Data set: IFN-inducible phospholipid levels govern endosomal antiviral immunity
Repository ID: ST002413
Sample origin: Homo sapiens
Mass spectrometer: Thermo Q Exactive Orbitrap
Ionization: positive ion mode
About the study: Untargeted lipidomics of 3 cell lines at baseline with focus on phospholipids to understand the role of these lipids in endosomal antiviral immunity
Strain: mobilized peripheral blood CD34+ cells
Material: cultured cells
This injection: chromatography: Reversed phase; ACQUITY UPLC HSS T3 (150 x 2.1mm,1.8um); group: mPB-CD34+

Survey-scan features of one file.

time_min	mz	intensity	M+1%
7.73	195.138	6.5e3	-
7.74	363.253	5.4e4	28
7.74	129.130	8.0e3	-
7.74	273.167	7.4e3	-
7.76	183.194	7.1e3	-
7.76	127.087	7.0e3	-
7.76	242.284	6.2e3	-
7.77	505.389	2.7e4	42
7.77	256.227	1.1e4	-
7.77	177.139	7.4e3	-
7.77	167.034	7.2e3	-
7.77	459.350	7.0e3	-
7.77	202.974	6.0e3	-
7.79	992.745	2.5e4	60
7.79	419.384	1.5e4	-
7.79	218.191	7.6e3	-
7.79	225.185	7.4e3	-
7.79	182.032	6.8e3	-
7.80	524.452	1.7e4	-
7.80	385.331	1.7e4	-
7.80	407.313	1.6e4	-
7.80	133.144	1.6e4	-
7.80	392.287	1.0e4	-
7.80	332.291	9.5e3	-
7.80	474.268	7.8e3	-
7.80	141.186	6.9e3	-
7.82	227.164	8.6e3	-
7.82	199.169	8.0e3	-
7.82	168.113	6.1e3	-
7.83	473.431	8.3e4	26
7.83	250.178	5.3e4	-
7.83	226.180	4.7e4	-
7.83	271.227	4.3e4	-
7.83	424.282	4.0e4	29
7.83	487.447	3.4e4	-
7.83	266.173	3.2e4	-
7.83	209.154	3.1e4	-
7.83	948.719	2.9e4	-
7.83	175.148	2.3e4	-
7.83	270.243	2.3e4	-
7.83	163.148	2.3e4	-
7.83	362.303	2.1e4	-
7.83	193.159	2.1e4	-
7.83	211.169	2.0e4	-
7.83	483.377	1.9e4	-
7.83	287.222	1.5e4	-
7.83	191.143	1.4e4	-
7.83	181.159	1.3e4	-
7.83	855.585	1.0e4	-
7.83	263.237	9.7e3	-
7.83	229.180	9.2e3	-
7.83	151.097	9.0e3	-
7.83	225.149	8.4e3	-
7.83	336.326	7.4e3	-
7.83	363.955	7.4e3	-
7.85	399.326	7.9e4	30
7.85	669.221	4.0e4	51
7.85	182.191	3.7e4	20
7.85	628.195	3.0e4	-
7.85	417.336	2.7e4	-
7.85	439.318	2.3e4	-
7.85	334.310	2.1e4	-
7.85	141.133	2.0e4	-
7.85	488.394	1.5e4	-
7.85	249.243	1.5e4	-
7.85	191.154	1.1e4	-
7.85	381.315	1.1e4	-
7.85	169.177	1.0e4	-
7.85	253.264	1.0e4	-
7.85	493.349	9.4e3	-
7.85	221.211	9.2e3	-
7.85	551.355	8.9e3	-
7.85	680.483	8.0e3	-
7.86	543.400	9.1e3	-
7.88	328.321	2.1e4	-
7.88	197.211	8.5e3	-
7.89	904.693	2.9e4	57
7.89	453.318	7.4e3	-
7.89	231.075	6.2e3	-
7.91	388.394	1.6e4	-
7.91	222.220	1.1e4	-
7.92	132.133	3.1e4	-
7.92	183.194	8.6e3	-
7.92	295.227	8.4e3	-
7.92	163.123	7.5e3	-
7.92	410.374	6.9e3	-
7.92	176.165	6.4e3	-
7.94	169.177	1.0e4	-
7.95	155.149	2.6e4	-
7.95	286.310	1.8e4	-
7.95	299.258	6.3e3	-
7.95	288.253	6.3e3	-
7.95	262.150	5.8e3	-
7.97	860.667	2.8e4	50
7.97	132.122	8.0e3	-
7.97	636.458	7.6e3	-
7.97	332.894	7.5e3	-
7.98	223.229	8.4e3	-
7.98	564.887	6.6e3	-
7.98	286.970	6.6e3	-
